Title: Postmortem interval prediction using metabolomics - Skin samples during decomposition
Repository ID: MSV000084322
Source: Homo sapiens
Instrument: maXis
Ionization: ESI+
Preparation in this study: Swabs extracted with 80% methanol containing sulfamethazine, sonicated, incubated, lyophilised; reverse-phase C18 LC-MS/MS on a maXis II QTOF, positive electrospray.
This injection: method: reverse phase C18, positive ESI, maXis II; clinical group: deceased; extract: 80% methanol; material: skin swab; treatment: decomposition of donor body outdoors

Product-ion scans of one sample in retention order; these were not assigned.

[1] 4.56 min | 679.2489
107.0424 <3>  135.1242 <2>  181.1021 <2>  185.1116 <2>
252.0872 <2>  267.1191 <3>  335.1713 <3>  335.8448 <2>
337.1036 <63>  337.2169 <3>  338.1052 <13>  339.1128 <3>
353.2239 <3>  365.1332 <100>  365.1953 <2>  366.1346 <18>
367.1282 <6>  367.2214 <3>  580.7245 <2>  677.3873 <5>

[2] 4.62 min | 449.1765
105.0288 <26>  149.0232 <38>  149.0605 <43>  150.0544 <26>
155.0944 <30>  166.9810 <28>  191.1100 <33>  194.0996 <45>
229.0177 <29>  229.0571 <39>  233.0810 <67>  235.1245 <29>
237.0816 <39>  241.1500 <31>  249.1479 <37>  259.0836 <61>
261.1137 <48>  277.1233 <27>  363.1881 <39>  402.9917 <37>
447.2298 <43>  447.2721 <100>

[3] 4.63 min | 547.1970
161.0338 <2>  233.0770 <27>  234.0801 <5>  261.0632 <3>
261.0940 <6>  267.1629 <2>  325.1614 <2>  335.1866 <2>
336.9822 <3>  337.1025 <100>  337.1574 <2>  337.1868 <4>
337.2357 <2>  338.1082 <28>  339.1759 <2>  341.1259 <3>
371.0962 <2>  433.1987 <3>  545.3669 <2>

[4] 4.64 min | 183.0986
97.9707 <11>  100.9250 <6>  124.0392 <9>  140.0755 <10>
159.9713 <18>  165.0919 <21>  183.1016 <100>

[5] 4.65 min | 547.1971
141.0704 <3>  184.0696 <3>  233.0735 <24>  234.1479 <3>
239.1084 <3>  251.1250 <2>  261.1073 <6>  281.1489 <3>
283.1142 <2>  293.2122 <4>  305.1349 <4>  335.1839 <3>
337.1033 <100>  337.2533 <2>  338.1049 <31>  363.2260 <3>
389.1996 <3>  410.1344 <3>  421.1862 <3>  493.1295 <4>
531.3127 <3>  545.2916 <5>

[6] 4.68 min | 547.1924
92.0597 <2>  183.1013 <3>  215.0689 <3>  233.0759 <17>
234.0764 <2>  261.1099 <3>  263.1223 <2>  279.2120 <2>
296.1760 <2>  319.1844 <4>  335.1331 <2>  335.1911 <10>
336.9844 <2>  337.0319 <4>  337.1022 <100>  337.1661 <2>
338.1118 <31>  375.2370 <2>  545.2565 <3>  545.3163 <5>

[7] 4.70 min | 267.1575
136.0938 <100>  145.0953 <66>  149.0512 <96>  153.1214 <65>
195.0271 <78>  197.0115 <46>  203.1374 <47>  206.1319 <66>
209.1020 <55>  209.1407 <42>  216.9839 <49>  229.0735 <49>
249.1076 <39>  249.1529 <97>  249.1867 <60>  250.1407 <54>
251.1325 <28>  251.1811 <36>  253.0358 <51>  265.1923 <15>

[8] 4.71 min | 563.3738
163.1136 <3>  185.0843 <4>  191.1032 <3>  222.1235 <4>
227.1227 <4>  261.1124 <9>  283.1338 <4>  337.0831 <7>
337.1070 <10>  351.2021 <5>  353.0997 <10>  353.1807 <5>
354.1104 <5>  365.1500 <4>  382.1784 <4>  387.1926 <3>
401.1972 <5>  507.3116 <4>  524.6213 <4>  543.2608 <4>
561.3423 <14>  563.3770 <100>

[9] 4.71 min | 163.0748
77.0306 <13>  105.0346 <66>  123.0439 <4>  163.0727 <100>

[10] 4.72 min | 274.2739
95.0874 <5>  97.0724 <6>  99.0742 <5>  105.0295 <3>
135.0452 <5>  173.0620 <5>  230.0853 <4>  239.1171 <4>
256.2241 <3>  257.1904 <3>  257.2091 <3>  272.1775 <4>
274.2705 <100>

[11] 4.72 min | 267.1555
105.0325 <6>  121.1042 <17>  123.1179 <9>  163.0691 <4>
175.1517 <8>  175.8798 <7>  178.1567 <12>  194.1188 <11>
239.1665 <11>  239.1903 <7>  249.0487 <12>  249.1528 <22>
251.1691 <13>  251.2055 <14>  267.1549 <100>

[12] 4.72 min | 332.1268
97.0786 <5>  105.0336 <10>  106.0310 <7>  125.0986 <15>
143.1127 <5>  149.0558 <100>  150.0714 <6>  151.0658 <5>
163.1028 <6>  165.0545 <49>  166.0424 <6>  171.1114 <7>
181.0493 <5>  189.1128 <27>  191.1194 <9>  201.0737 <6>
275.8877 <5>  293.2485 <6>  311.1886 <6>  313.2061 <25>
315.1786 <8>  316.1200 <8>

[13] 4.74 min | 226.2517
111.0867 <3>  120.9999 <5>  122.9179 <5>  149.0958 <5>
151.1169 <4>  165.1422 <1>  183.0205 <5>  191.0880 <4>
193.1548 <4>  195.0344 <4>  209.1526 <5>  211.1000 <4>
226.2549 <100>

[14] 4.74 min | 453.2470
95.0546 <4>  105.0388 <4>  142.0688 <4>  153.0919 <5>
163.1117 <4>  165.0898 <4>  185.1190 <4>  207.0822 <4>
209.1128 <5>  232.9835 <4>  233.0768 <10>  262.1081 <4>
265.1496 <4>  267.0328 <4>  282.1259 <4>  310.1193 <5>
319.1932 <4>  418.2747 <4>  450.2471 <6>  451.1901 <9>
451.2601 <13>  453.2450 <100>

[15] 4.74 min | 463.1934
97.0664 <3>  166.0976 <4>  217.1258 <4>  233.0872 <5>
245.0624 <5>  245.1208 <4>  249.0878 <4>  251.1086 <3>
255.1033 <3>  261.1027 <6>  275.1150 <4>  289.0406 <3>
334.2356 <3>  347.1122 <7>  348.0604 <3>  370.1246 <3>
424.0631 <3>  445.1256 <3>  461.2112 <6>  461.2571 <7>
461.2812 <5>  463.1910 <100>

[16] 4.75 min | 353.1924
85.0635 <36>  105.0353 <28>  111.0818 <28>  125.0569 <26>
141.0912 <27>  165.0538 <24>  165.1256 <26>  167.1025 <82>
189.0993 <35>  201.0893 <21>  227.0824 <36>  259.0356 <30>
264.0475 <27>  266.1151 <24>  279.1947 <30>  285.1631 <45>
294.2501 <30>  335.2277 <23>  340.8855 <27>  351.1115 <27>
351.1752 <100>  351.2125 <96>

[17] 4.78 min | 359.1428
93.0682 <21>  97.0831 <26>  105.0329 <16>  113.0873 <23>
154.1181 <13>  161.0916 <24>  163.0715 <58>  177.1189 <16>
184.0698 <22>  193.1574 <18>  215.1225 <17>  231.2086 <16>
237.1100 <16>  265.2450 <17>  315.1914 <14>  321.2065 <17>
343.1469 <15>  357.1172 <24>  357.1539 <20>  357.1927 <15>
357.2562 <26>  359.1463 <100>

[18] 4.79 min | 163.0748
105.0317 <51>  163.0743 <100>

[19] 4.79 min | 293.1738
113.0825 <27>  121.0433 <23>  161.1349 <23>  165.0962 <20>
165.1283 <21>  175.1266 <17>  179.0962 <28>  183.0374 <23>
189.1078 <21>  211.0840 <18>  233.0742 <18>  245.1194 <19>
248.1551 <17>  249.2198 <21>  257.1779 <30>  263.1863 <23>
273.1897 <26>  275.1939 <21>  276.1947 <18>  277.1976 <29>
291.1604 <27>  293.1704 <100>

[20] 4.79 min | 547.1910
102.0539 <2>  143.1074 <2>  178.1255 <3>  179.1121 <3>
227.1322 <2>  233.0791 <20>  243.2111 <2>  261.0991 <3>
261.1185 <3>  307.1949 <3>  325.1642 <2>  335.0850 <2>
337.1037 <100>  338.1076 <17>  341.1443 <2>  365.1414 <3>
382.1391 <2>  405.1931 <3>  529.3045 <3>  545.2477 <3>
545.2857 <7>  545.3405 <4>

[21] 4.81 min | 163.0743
91.0466 <13>  105.0183 <18>  105.0307 <20>  163.0712 <100>

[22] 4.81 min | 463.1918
101.0583 <3>  105.0359 <3>  123.0222 <2>  161.0831 <3>
227.1234 <3>  233.0776 <6>  241.1292 <3>  243.0916 <3>
245.1382 <4>  253.1518 <3>  255.1547 <4>  260.9328 <3>
279.2172 <2>  341.1114 <2>  341.1566 <4>  347.1118 <7>
348.0451 <3>  351.1892 <3>  443.2566 <5>  461.1621 <3>
461.2112 <5>  463.1888 <100>

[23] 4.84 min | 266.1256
91.0447 <51>  105.0264 <48>  141.0400 <86>  149.0524 <63>
153.0763 <82>  163.0277 <91>  163.0673 <89>  165.0724 <62>
179.1475 <84>  189.0162 <61>  192.9852 <92>  207.0429 <77>
215.0294 <94>  221.1905 <72>  231.1073 <42>  231.2067 <52>
238.1572 <47>  247.0376 <46>  247.1662 <70>  248.1576 <100>
249.1584 <56>  263.0685 <65>

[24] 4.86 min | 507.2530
104.1044 <7>  157.0650 <4>  167.0978 <4>  177.0822 <5>
179.1777 <6>  231.1213 <6>  231.1443 <4>  259.0880 <7>
261.0341 <4>  261.1069 <100>  262.1104 <18>  264.1629 <7>
265.1225 <5>  269.1194 <8>  289.0716 <4>  303.0510 <5>
327.1679 <4>  410.2887 <4>  437.2349 <4>  469.2211 <4>
491.2974 <9>  505.3106 <14>

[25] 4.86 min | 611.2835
143.0723 <5>  166.0962 <9>  213.0946 <5>  227.1220 <8>
227.1379 <6>  267.1549 <9>  271.0771 <5>  280.0749 <6>
294.1750 <5>  311.1640 <5>  337.1060 <18>  359.1376 <5>
365.0927 <20>  365.1369 <100>  366.1379 <19>  369.2228 <5>
425.2444 <9>  481.2746 <6>  549.2230 <6>  609.1877 <8>
609.2596 <13>  609.3068 <11>

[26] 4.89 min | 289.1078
99.0762 <17>  139.1367 <12>  140.0655 <9>  149.0505 <12>
152.1228 <10>  177.1026 <11>  191.0883 <12>  196.9433 <12>
207.1833 <8>  213.1768 <11>  223.0670 <10>  231.0903 <11>
235.2053 <10>  239.0649 <11>  244.1603 <12>  251.2067 <14>
252.2149 <8>  254.2183 <8>  269.2224 <11>  271.2303 <9>
273.1862 <14>  289.1069 <100>

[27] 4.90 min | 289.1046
95.0724 <6>  108.0115 <8>  111.1055 <5>  125.1272 <8>
171.1349 <6>  175.1361 <7>  190.0952 <6>  211.2209 <7>
217.0923 <8>  219.1323 <9>  242.1815 <9>  245.1595 <6>
251.0896 <5>  253.0747 <7>  253.1041 <6>  269.0182 <7>
273.1523 <8>  285.0721 <7>  287.1151 <8>  287.1698 <6>
287.2704 <6>  289.1039 <100>

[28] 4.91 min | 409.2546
95.0476 <4>  99.0791 <4>  131.0862 <4>  156.0404 <4>
162.0903 <4>  163.0751 <3>  183.1239 <5>  191.0921 <4>
215.0715 <3>  233.0767 <3>  265.1118 <4>  266.1347 <4>
269.1373 <3>  278.0825 <3>  294.1917 <3>  351.1752 <5>
363.2086 <4>  369.1588 <3>  391.1996 <4>  393.2462 <3>
407.2028 <4>  409.2544 <100>

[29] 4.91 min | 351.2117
97.0648 <7>  145.0932 <7>  151.0897 <7>  165.0888 <8>
167.1016 <8>  173.1279 <7>  175.0646 <6>  189.1268 <7>
217.1070 <8>  226.1206 <7>  234.1167 <6>  259.0939 <6>
259.2116 <6>  275.1737 <7>  295.2281 <7>  310.1555 <6>
317.2105 <7>  319.0902 <6>  326.0726 <7>  349.0853 <6>
349.1947 <27>  351.2092 <100>

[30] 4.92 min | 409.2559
111.0083 <8>  123.0472 <7>  153.1321 <7>  161.0872 <7>
167.0742 <9>  170.1220 <7>  184.1004 <10>  214.0936 <7>
219.1086 <7>  221.1014 <8>  233.1115 <9>  251.1374 <7>
269.1409 <9>  275.1300 <7>  281.1222 <7>  340.1713 <8>
371.2044 <10>  376.3205 <9>  407.2266 <13>  407.2650 <7>
407.3116 <8>  409.2530 <100>
